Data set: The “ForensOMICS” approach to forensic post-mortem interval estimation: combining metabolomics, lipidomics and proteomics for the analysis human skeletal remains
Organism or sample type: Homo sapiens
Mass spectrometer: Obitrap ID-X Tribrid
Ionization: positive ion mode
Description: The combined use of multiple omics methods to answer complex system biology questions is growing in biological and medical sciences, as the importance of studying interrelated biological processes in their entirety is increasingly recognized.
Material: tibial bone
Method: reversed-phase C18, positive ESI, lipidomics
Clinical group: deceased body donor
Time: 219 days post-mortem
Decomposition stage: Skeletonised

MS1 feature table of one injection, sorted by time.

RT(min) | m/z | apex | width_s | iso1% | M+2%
2.68 | 445.367 | 3.2e5 | 7 | - | -
2.68 | 517.415 | 2.5e5 | 6 | - | -
2.69 | 628.499 | 7.4e5 | 11 | - | -
2.69 | 636.445 | 6.0e5 | 10 | 113 | -
2.69 | 945.650 | 4.6e5 | 7 | 109 | -
2.69 | 397.358 | 3.2e5 | 6 | - | -
2.70 | 924.640 | 3.9e5 | 8 | - | -
2.72 | 989.067 | 5.6e5 | 10 | - | -
2.72 | 502.424 | 5.1e5 | 5 | - | -
2.72 | 844.084 | 3.7e5 | 5 | - | -
2.72 | 550.418 | 3.7e5 | 10 | - | -
2.72 | 483.430 | 3.0e5 | 7 | - | -
2.72 | 629.502 | 2.6e5 | 8 | - | -
2.72 | 704.542 | 2.3e5 | 4 | - | -
2.72 | 910.124 | 2.1e5 | 3 | - | -
2.72 | 925.142 | 2.0e5 | 8 | - | -
2.72 | 735.022 | 1.9e5 | 13 | - | -
2.72 | 664.511 | 1.9e5 | 8 | 77 | -
2.72 | 513.441 | 1.8e5 | 6 | - | -
2.73 | 517.472 | 6.7e5 | 9 | - | -
2.73 | 859.102 | 3.8e5 | 7 | - | -
2.73 | 564.498 | 3.8e5 | 8 | - | -
2.73 | 554.059 | 3.5e5 | 4 | - | -
2.73 | 515.436 | 2.7e5 | 5 | - | -
2.73 | 547.483 | 2.4e5 | 16 | - | -
2.73 | 436.340 | 2.1e5 | 4 | - | -
2.73 | 573.498 | 2.0e5 | 8 | - | -
2.73 | 543.430 | 1.9e5 | 3 | - | -
2.73 | 381.348 | 1.9e5 | 5 | - | -
2.73 | 411.326 | 1.9e5 | 4 | - | -
2.74 | 622.439 | 5.4e5 | 10 | - | -
2.74 | 365.353 | 4.6e5 | 6 | - | -
2.74 | 375.374 | 2.9e5 | 8 | - | -
2.74 | 616.959 | 2.9e5 | 8 | - | -
2.74 | 1114.647 | 2.8e5 | 6 | - | -
2.74 | 423.373 | 2.5e5 | 6 | - | -
2.74 | 591.509 | 2.4e5 | 15 | - | -
2.74 | 419.436 | 2.1e5 | 7 | - | -
2.74 | 708.488 | 1.9e5 | 6 | - | -
2.74 | 413.353 | 1.8e5 | 11 | - | -
2.74 | 463.343 | 1.7e5 | 7 | - | -
2.76 | 799.525 | 2.1e5 | 5 | - | -
2.77 | 550.502 | 3.9e5 | 6 | - | -
2.77 | 668.531 | 2.1e5 | 5 | - | -
2.77 | 459.395 | 1.8e5 | 6 | - | -
2.77 | 859.603 | 1.8e5 | 7 | - | -
2.77 | 565.498 | 1.7e5 | 9 | - | -
2.77 | 1115.650 | 1.7e5 | 3 | - | -
2.79 | 524.372 | 7.1e5 | 7 | 37 | -
2.79 | 554.462 | 4.8e5 | 7 | - | -
2.79 | 791.591 | 4.5e5 | 2 | - | -
2.79 | 518.476 | 4.4e5 | 5 | - | -
2.79 | 865.594 | 4.1e5 | 8 | - | -
2.79 | 849.599 | 4.0e5 | 3 | - | -
2.79 | 524.451 | 3.7e5 | 3 | - | -
2.79 | 564.071 | 3.6e5 | 7 | 53 | -
2.79 | 480.426 | 3.5e5 | 4 | - | -
2.79 | 443.336 | 3.5e5 | 4 | - | -
2.79 | 421.353 | 3.3e5 | 4 | - | -
2.79 | 717.520 | 3.3e5 | 6 | - | -
2.79 | 445.452 | 3.1e5 | 5 | - | -
2.79 | 1054.770 | 2.9e5 | 7 | - | -
2.79 | 777.577 | 2.9e5 | 3 | - | -
2.79 | 612.504 | 2.9e5 | 4 | - | -
2.79 | 536.904 | 2.8e5 | 6 | - | -
2.79 | 545.446 | 2.8e5 | 6 | - | -
2.79 | 487.361 | 2.8e5 | 5 | - | -
2.79 | 598.489 | 2.8e5 | 5 | - | -
2.79 | 473.344 | 2.8e5 | 2 | - | -
2.79 | 429.319 | 2.6e5 | 4 | - | -
2.79 | 602.473 | 2.5e5 | 7 | - | -
2.79 | 575.412 | 2.4e5 | 12 | - | -
2.79 | 690.995 | 2.4e5 | 10 | - | -
2.79 | 746.525 | 2.3e5 | 3 | - | -
2.79 | 804.566 | 2.3e5 | 4 | - | -
2.79 | 509.446 | 2.2e5 | 4 | - | -
2.79 | 484.380 | 2.1e5 | 3 | - | -
2.79 | 509.699 | 2.0e5 | 7 | - | -
2.79 | 455.400 | 2.0e5 | 5 | - | -
2.79 | 470.852 | 1.9e5 | 13 | - | -
2.79 | 422.436 | 1.9e5 | 2 | - | -
2.79 | 486.359 | 1.9e5 | 9 | - | -
2.79 | 531.386 | 1.8e5 | 10 | - | -
2.79 | 568.441 | 1.7e5 | 19 | - | -
2.79 | 520.332 | 1.7e5 | 5 | - | -
2.80 | 533.279 | 3.4e5 | 5 | - | -
2.81 | 358.368 | 7.3e5 | 5 | 18 | -
2.81 | 575.514 | 5.7e5 | 8 | 50 | -
2.81 | 354.337 | 5.7e5 | 5 | - | -
2.81 | 989.568 | 5.6e5 | 9 | 70 | -
2.81 | 493.452 | 4.5e5 | 8 | - | -
2.81 | 993.747 | 3.7e5 | 3 | - | -
2.81 | 363.373 | 3.7e5 | 7 | - | -
2.81 | 534.721 | 3.3e5 | 7 | - | -
2.81 | 554.425 | 3.3e5 | 4 | - | -
2.81 | 805.572 | 3.3e5 | 3 | - | -
2.81 | 399.395 | 3.2e5 | 5 | - | -
2.81 | 374.378 | 3.2e5 | 3 | - | -
2.81 | 519.488 | 3.0e5 | 5 | - | -
2.81 | 968.563 | 2.6e5 | 8 | - | -
2.81 | 668.982 | 2.5e5 | 3 | - | -
2.81 | 827.587 | 2.5e5 | 5 | - | -
2.81 | 890.602 | 2.1e5 | 6 | - | -
2.81 | 482.455 | 1.9e5 | 4 | - | -
2.81 | 586.450 | 1.7e5 | 5 | - | -
2.81 | 773.616 | 1.7e5 | 3 | - | -
2.81 | 583.744 | 1.7e5 | 12 | - | -
2.81 | 642.513 | 1.6e5 | 4 | - | -
2.82 | 447.347 | 7.1e5 | 7 | - | -
2.82 | 481.451 | 3.7e5 | 7 | - | -
2.82 | 429.336 | 2.7e5 | 14 | - | -
2.82 | 694.547 | 2.3e5 | 13 | - | -
2.82 | 482.861 | 1.7e5 | 5 | - | -
2.85 | 549.395 | 2.3e5 | 6 | 64 | -
2.85 | 968.061 | 2.3e5 | 8 | - | -
2.85 | 887.527 | 2.2e5 | 7 | 118 | -
2.85 | 448.451 | 2.1e5 | 15 | - | -
2.85 | 793.564 | 2.1e5 | 8 | - | -
2.85 | 506.392 | 1.7e5 | 6 | - | -
2.86 | 386.342 | 3.1e5 | 6 | 25 | -
2.86 | 448.351 | 1.7e5 | 5 | - | -
2.87 | 552.499 | 2.4e5 | 13 | - | -
2.88 | 519.711 | 5.2e5 | 5 | - | -
2.88 | 921.689 | 5.0e5 | 6 | 35 | -
2.89 | 505.473 | 4.6e5 | 5 | 32 | 34
2.89 | 436.363 | 3.3e5 | 3 | - | -
2.89 | 439.404 | 3.0e5 | 4 | - | -
2.89 | 430.389 | 2.9e5 | 5 | - | -
2.89 | 400.379 | 2.7e5 | 4 | - | -
2.89 | 627.101 | 2.0e5 | 4 | - | -
2.89 | 389.389 | 2.0e5 | 7 | - | -
2.89 | 354.373 | 1.8e5 | 5 | - | -
2.89 | 846.576 | 1.7e5 | 7 | 72 | -
2.90 | 504.367 | 3.3e5 | 7 | - | -
2.94 | 504.702 | 4.6e5 | 3 | - | -
2.94 | 433.452 | 2.6e5 | 4 | - | -
2.95 | 904.691 | 5.2e5 | 7 | - | -
2.95 | 739.536 | 4.8e5 | 3 | 76 | -
2.95 | 860.665 | 4.5e5 | 7 | - | -
2.95 | 761.546 | 4.2e5 | 3 | 60 | -
2.95 | 489.441 | 3.6e5 | 6 | 41 | -
2.95 | 993.747 | 3.1e5 | 3 | - | -
2.95 | 783.561 | 2.9e5 | 4 | 60 | -
2.95 | 598.488 | 2.5e5 | 3 | - | -
2.95 | 568.478 | 2.4e5 | 3 | - | -
2.95 | 768.538 | 2.2e5 | 2 | - | -
2.95 | 705.984 | 2.0e5 | 6 | - | -
2.95 | 727.997 | 1.9e5 | 2 | - | -
2.95 | 835.619 | 1.8e5 | 2 | - | -
2.95 | 459.467 | 1.8e5 | 6 | - | -
2.95 | 385.379 | 1.8e5 | 4 | - | -
2.96 | 427.368 | 7.8e5 | 4 | 21 | -
2.96 | 531.488 | 6.8e5 | 7 | 31 | -
2.96 | 717.521 | 6.7e5 | 7 | 70 | -
2.96 | 607.094 | 4.8e5 | 4 | - | -
2.96 | 517.472 | 4.8e5 | 7 | 32 | -
2.96 | 728.587 | 3.5e5 | 7 | - | -
2.96 | 447.467 | 2.9e5 | 6 | 35 | -
2.96 | 802.551 | 2.6e5 | 7 | - | -
2.96 | 822.571 | 2.5e5 | 9 | - | -
2.96 | 746.525 | 2.5e5 | 15 | - | -
2.96 | 563.514 | 1.8e5 | 17 | - | -
2.98 | 504.405 | 3.4e5 | 5 | - | -
2.98 | 578.514 | 3.0e5 | 8 | 53 | -
2.98 | 968.165 | 1.7e5 | 14 | - | -
2.99 | 593.157 | 2.2e5 | 5 | - | -
3.00 | 695.509 | 5.2e5 | 5 | 86 | -
3.00 | 611.167 | 3.9e5 | 5 | 49 | 38
3.00 | 705.513 | 3.5e5 | 7 | - | -
3.00 | 405.421 | 2.9e5 | 6 | - | -
3.00 | 450.467 | 2.1e5 | 14 | - | -
3.00 | 594.157 | 2.1e5 | 6 | - | -
3.00 | 469.415 | 1.7e5 | 8 | - | -
3.00 | 706.486 | 1.7e5 | 5 | - | -
3.00 | 515.457 | 1.7e5 | 4 | - | -
3.01 | 445.120 | 2.4e5 | 5 | 42 | -
3.03 | 387.374 | 4.7e5 | 6 | 28 | -
3.03 | 581.561 | 3.0e5 | 6 | - | -
3.03 | 682.548 | 2.1e5 | 7 | - | -
3.03 | 485.410 | 1.9e5 | 6 | - | -
3.06 | 367.332 | 6.2e5 | 6 | 28 | -
3.06 | 1024.087 | 2.0e5 | 7 | 105 | -
3.06 | 1032.600 | 1.6e5 | 8 | - | -
3.07 | 673.495 | 5.5e5 | 6 | 50 | -
3.07 | 661.958 | 1.8e5 | 3 | - | -
3.07 | 613.094 | 1.7e5 | 4 | - | -
3.08 | 363.373 | 3.0e5 | 5 | - | -
3.08 | 353.389 | 2.8e5 | 6 | - | -
3.08 | 554.462 | 2.8e5 | 8 | - | -
3.08 | 575.412 | 2.7e5 | 6 | - | -
3.08 | 477.441 | 2.5e5 | 5 | - | -
3.08 | 561.396 | 1.7e5 | 4 | - | -
3.09 | 506.420 | 1.7e5 | 6 | - | -
3.11 | 651.483 | 4.5e5 | 5 | - | -
3.11 | 462.394 | 4.1e5 | 7 | - | -
3.11 | 826.556 | 3.2e5 | 4 | - | -
3.11 | 392.374 | 2.7e5 | 9 | - | -
3.11 | 481.452 | 2.6e5 | 6 | 41 | -
3.11 | 837.089 | 2.1e5 | 4 | - | -
3.11 | 566.514 | 2.0e5 | 6 | - | -
3.11 | 582.494 | 1.8e5 | 7 | - | -
3.11 | 438.467 | 1.7e5 | 5 | - | -
3.11 | 866.597 | 1.7e5 | 11 | - | -
3.11 | 409.311 | 1.7e5 | 4 | - | -
3.11 | 639.945 | 1.7e5 | 6 | - | -
3.12 | 505.473 | 3.4e5 | 6 | 35 | -
3.15 | 510.436 | 6.7e5 | 4 | - | -
3.15 | 629.469 | 6.2e5 | 6 | 45 | -
3.15 | 651.985 | 3.6e5 | 8 | - | -
3.15 | 487.361 | 3.6e5 | 2 | - | -
3.15 | 924.138 | 3.5e5 | 7 | - | -
3.15 | 607.457 | 3.1e5 | 5 | 66 | -
3.15 | 619.438 | 3.0e5 | 8 | - | -
3.15 | 393.348 | 2.8e5 | 6 | - | -
3.15 | 531.387 | 2.8e5 | 11 | - | -
3.15 | 557.503 | 2.7e5 | 17 | - | -
3.15 | 443.336 | 2.4e5 | 7 | - | -
3.15 | 817.643 | 2.3e5 | 6 | - | -
3.15 | 910.123 | 2.2e5 | 5 | - | -
3.15 | 617.932 | 1.9e5 | 5 | 86 | -
3.15 | 539.718 | 1.7e5 | 14 | - | -
3.15 | 908.650 | 1.6e5 | 12 | - | -
3.16 | 654.516 | 2.8e5 | 7 | 37 | -
3.16 | 866.097 | 2.5e5 | 6 | - | -
3.16 | 524.452 | 2.3e5 | 9 | - | -
3.16 | 835.619 | 1.9e5 | 22 | - | -
3.17 | 404.389 | 1.8e5 | 8 | - | -
3.17 | 569.068 | 1.8e5 | 8 | - | -
3.18 | 395.356 | 2.4e5 | 6 | - | -
3.18 | 460.379 | 1.8e5 | 7 | - | -
3.19 | 656.530 | 6.5e5 | 8 | 36 | -
3.19 | 425.389 | 3.2e5 | 5 | 35 | -
3.19 | 357.327 | 1.8e5 | 5 | - | -
3.19 | 1171.857 | 1.8e5 | 5 | - | -
3.20 | 529.451 | 5.2e5 | 6 | 46 | -
3.22 | 452.519 | 3.2e5 | 6 | - | -
3.23 | 585.443 | 4.8e5 | 8 | 41 | -
3.23 | 558.416 | 3.8e5 | 6 | - | -
3.23 | 583.409 | 3.3e5 | 6 | - | -
3.23 | 492.364 | 3.3e5 | 7 | - | -
3.23 | 666.467 | 2.9e5 | 2 | - | -
3.23 | 627.436 | 2.8e5 | 4 | - | -
3.23 | 379.361 | 2.4e5 | 3 | - | -
3.23 | 464.373 | 2.3e5 | 3 | - | -
3.23 | 624.956 | 2.1e5 | 7 | - | -
3.23 | 646.970 | 2.1e5 | 3 | - | -
3.23 | 467.414 | 2.1e5 | 7 | - | -
3.23 | 519.711 | 1.9e5 | 9 | - | -
3.23 | 642.112 | 1.8e5 | 3 | 113 | -
3.23 | 478.389 | 1.8e5 | 7 | - | -
3.24 | 543.467 | 2.4e5 | 3 | 50 | -
3.24 | 598.418 | 2.0e5 | 3 | - | -
3.24 | 578.533 | 1.8e5 | 9 | - | -
3.25 | 985.575 | 8.0e5 | 7 | 66 | -
3.25 | 663.505 | 4.5e5 | 6 | 50 | -
3.25 | 1003.082 | 3.0e5 | 6 | 99 | -
3.25 | 660.515 | 1.8e5 | 25 | - | -
3.25 | 391.342 | 1.7e5 | 7 | - | -
3.26 | 413.324 | 2.1e5 | 6 | - | -
3.28 | 680.531 | 3.0e5 | 7 | - | -
3.28 | 563.430 | 2.5e5 | 5 | 69 | -
3.28 | 1140.816 | 2.2e5 | 7 | - | -
3.28 | 838.565 | 2.2e5 | 6 | - | -
3.28 | 510.415 | 1.8e5 | 6 | - | -
3.29 | 612.503 | 8.1e5 | 5 | 31 | -
3.29 | 432.347 | 7.7e5 | 4 | 30 | -
3.29 | 466.410 | 7.4e5 | 3 | - | -
3.29 | 673.489 | 6.1e5 | 4 | 36 | -
3.29 | 989.609 | 5.2e5 | 6 | 57 | 35
3.29 | 577.529 | 5.2e5 | 9 | - | -
3.29 | 502.344 | 4.7e5 | 3 | - | -
3.29 | 672.489 | 4.6e5 | 9 | - | -
3.29 | 614.447 | 4.3e5 | 11 | - | -
3.29 | 747.566 | 4.2e5 | 6 | - | -
3.29 | 482.369 | 4.1e5 | 6 | - | -
3.29 | 689.523 | 4.1e5 | 6 | - | -
3.29 | 902.125 | 4.0e5 | 3 | - | -
3.29 | 1034.666 | 3.9e5 | 4 | 69 | 34
3.29 | 436.399 | 3.9e5 | 6 | - | -
3.29 | 1011.591 | 3.9e5 | 5 | 70 | -
3.29 | 568.734 | 3.9e5 | 5 | - | -
3.29 | 705.011 | 3.8e5 | 5 | - | -
3.29 | 772.613 | 3.5e5 | 5 | - | -
3.29 | 637.113 | 3.2e5 | 3 | - | -
3.29 | 554.462 | 3.0e5 | 6 | - | -
3.29 | 642.477 | 2.9e5 | 5 | - | -
3.29 | 702.499 | 2.9e5 | 4 | - | -
3.29 | 865.594 | 2.9e5 | 6 | 71 | -
3.29 | 964.713 | 2.7e5 | 6 | - | -
3.29 | 760.577 | 2.7e5 | 5 | - | -
3.29 | 1085.751 | 2.6e5 | 5 | - | -
3.29 | 733.550 | 2.5e5 | 5 | - | -
3.29 | 887.608 | 2.4e5 | 7 | 81 | -
3.29 | 1184.841 | 2.3e5 | 6 | 50 | -
3.29 | 476.425 | 2.3e5 | 3 | - | -
3.29 | 487.361 | 2.3e5 | 6 | - | -
3.29 | 761.545 | 2.3e5 | 4 | - | -
3.29 | 447.467 | 2.2e5 | 3 | - | -
3.29 | 383.343 | 2.2e5 | 4 | - | -
3.29 | 987.581 | 2.2e5 | 7 | - | -
3.29 | 554.392 | 2.2e5 | 3 | - | -
3.29 | 844.584 | 2.2e5 | 5 | - | -
3.29 | 864.624 | 2.2e5 | 6 | - | -
3.29 | 757.035 | 2.1e5 | 7 | - | -
3.29 | 929.608 | 2.1e5 | 6 | - | -
3.29 | 511.440 | 2.0e5 | 3 | - | -
3.29 | 640.535 | 2.0e5 | 14 | - | -
3.29 | 473.345 | 1.9e5 | 7 | - | -
3.29 | 443.336 | 1.9e5 | 6 | - | -
3.29 | 946.151 | 1.9e5 | 6 | - | -
3.29 | 441.384 | 1.9e5 | 6 | - | -
3.29 | 1009.742 | 1.8e5 | 7 | - | -
3.29 | 1097.794 | 1.8e5 | 24 | - | -
3.29 | 457.287 | 1.8e5 | 5 | - | -
3.35 | 490.425 | 2.5e5 | 5 | 36 | -
3.35 | 982.077 | 1.7e5 | 7 | - | -
3.36 | 582.545 | 6.3e5 | 7 | - | -
3.36 | 495.467 | 4.4e5 | 8 | 43 | -
3.36 | 568.477 | 3.7e5 | 4 | 38 | -
3.36 | 1142.678 | 2.8e5 | 7 | 72 | -
3.37 | 695.550 | 4.9e5 | 8 | - | -
3.37 | 994.749 | 3.1e5 | 8 | - | -
3.40 | 364.342 | 5.0e5 | 3 | - | -
3.40 | 583.548 | 3.1e5 | 7 | - | -
3.40 | 391.405 | 2.7e5 | 6 | - | -
3.40 | 1006.659 | 2.6e5 | 5 | - | -
3.40 | 496.877 | 1.9e5 | 10 | - | -
3.41 | 699.502 | 2.6e5 | 10 | - | -
3.41 | 509.482 | 2.5e5 | 4 | - | -
3.42 | 985.575 | 2.8e5 | 6 | 45 | -
3.43 | 963.593 | 5.9e5 | 6 | 64 | -
3.44 | 1008.652 | 3.4e5 | 6 | - | -
3.44 | 592.460 | 1.8e5 | 6 | - | -
3.45 | 682.547 | 8.0e5 | 6 | 38 | -
3.45 | 524.452 | 4.2e5 | 5 | - | -
3.45 | 953.673 | 2.5e5 | 2 | - | -
3.45 | 687.503 | 2.3e5 | 6 | - | -
3.45 | 510.033 | 2.2e5 | 4 | 61 | -
3.45 | 642.444 | 1.9e5 | 9 | - | -
3.45 | 487.360 | 1.9e5 | 4 | - | -
3.45 | 552.483 | 1.8e5 | 3 | - | -
3.45 | 596.509 | 1.8e5 | 20 | - | -
3.45 | 730.531 | 1.6e5 | 10 | - | -
3.47 | 580.529 | 1.9e5 | 6 | 52 | -
3.48 | 717.520 | 2.8e5 | 4 | - | -
3.48 | 474.863 | 2.6e5 | 5 | 42 | -
3.48 | 888.110 | 2.4e5 | 9 | - | -
3.48 | 866.597 | 2.2e5 | 3 | - | -
3.48 | 437.342 | 2.0e5 | 5 | - | -
3.48 | 805.571 | 1.9e5 | 14 | - | -
3.48 | 630.475 | 1.9e5 | 3 | - | -
3.48 | 901.542 | 1.7e5 | 7 | 47 | -
3.49 | 461.363 | 5.6e5 | 7 | - | -
3.51 | 642.111 | 1.7e5 | 19 | - | -
3.52 | 411.326 | 5.2e5 | 7 | 38 | -
3.53 | 522.204 | 2.7e5 | 4 | - | -
3.53 | 667.176 | 1.8e5 | 5 | - | -
3.53 | 445.120 | 5.8e5 | 5 | 36 | -
3.53 | 713.517 | 3.3e5 | 8 | 52 | -
3.53 | 461.865 | 2.6e5 | 6 | - | -
3.53 | 910.123 | 1.9e5 | 6 | - | -
3.53 | 618.475 | 1.9e5 | 6 | - | -
3.53 | 729.224 | 1.7e5 | 4 | - | -
3.56 | 466.410 | 6.5e5 | 7 | - | -
3.56 | 480.425 | 5.1e5 | 5 | 32 | -
3.56 | 510.436 | 4.9e5 | 7 | - | -
3.56 | 432.280 | 4.7e5 | 5 | - | -
3.56 | 534.387 | 4.4e5 | 5 | - | -
3.56 | 466.374 | 3.9e5 | 7 | - | -
3.56 | 436.363 | 3.5e5 | 5 | - | -
3.56 | 436.399 | 3.1e5 | 11 | - | -
3.56 | 550.235 | 3.0e5 | 5 | - | -
3.56 | 702.500 | 2.8e5 | 12 | - | -
3.56 | 514.878 | 2.5e5 | 4 | - | -
3.56 | 642.514 | 2.3e5 | 5 | - | -
3.56 | 945.650 | 1.9e5 | 7 | - | -
3.56 | 529.451 | 1.8e5 | 5 | - | -
3.56 | 764.624 | 1.8e5 | 7 | - | -
3.56 | 510.033 | 1.7e5 | 6 | - | -
3.56 | 640.535 | 1.7e5 | 21 | - | -
3.56 | 740.037 | 1.6e5 | 5 | - | -
3.57 | 977.609 | 2.8e5 | 6 | 71 | -
3.59 | 547.519 | 7.7e5 | 6 | 37 | -
3.59 | 590.444 | 6.5e5 | 6 | 50 | -
3.63 | 597.483 | 6.3e5 | 6 | 50 | -
3.63 | 700.534 | 2.3e5 | 3 | - | -
3.63 | 454.425 | 1.9e5 | 6 | - | -
3.63 | 533.385 | 1.7e5 | 5 | - | -
3.64 | 711.581 | 3.3e5 | 6 | - | -
3.64 | 818.645 | 2.4e5 | 7 | - | -
3.66 | 612.426 | 4.2e5 | 9 | - | -
3.66 | 682.547 | 2.5e5 | 6 | - | -
3.67 | 710.578 | 7.2e5 | 7 | - | -
3.67 | 665.520 | 3.2e5 | 7 | - | -
3.67 | 490.425 | 1.8e5 | 12 | - | -
3.70 | 420.405 | 3.4e5 | 5 | - | -
3.70 | 470.852 | 2.2e5 | 6 | - | -
3.70 | 573.534 | 2.0e5 | 6 | - | -
3.70 | 637.114 | 1.8e5 | 6 | - | -
3.70 | 464.430 | 1.8e5 | 5 | - | -
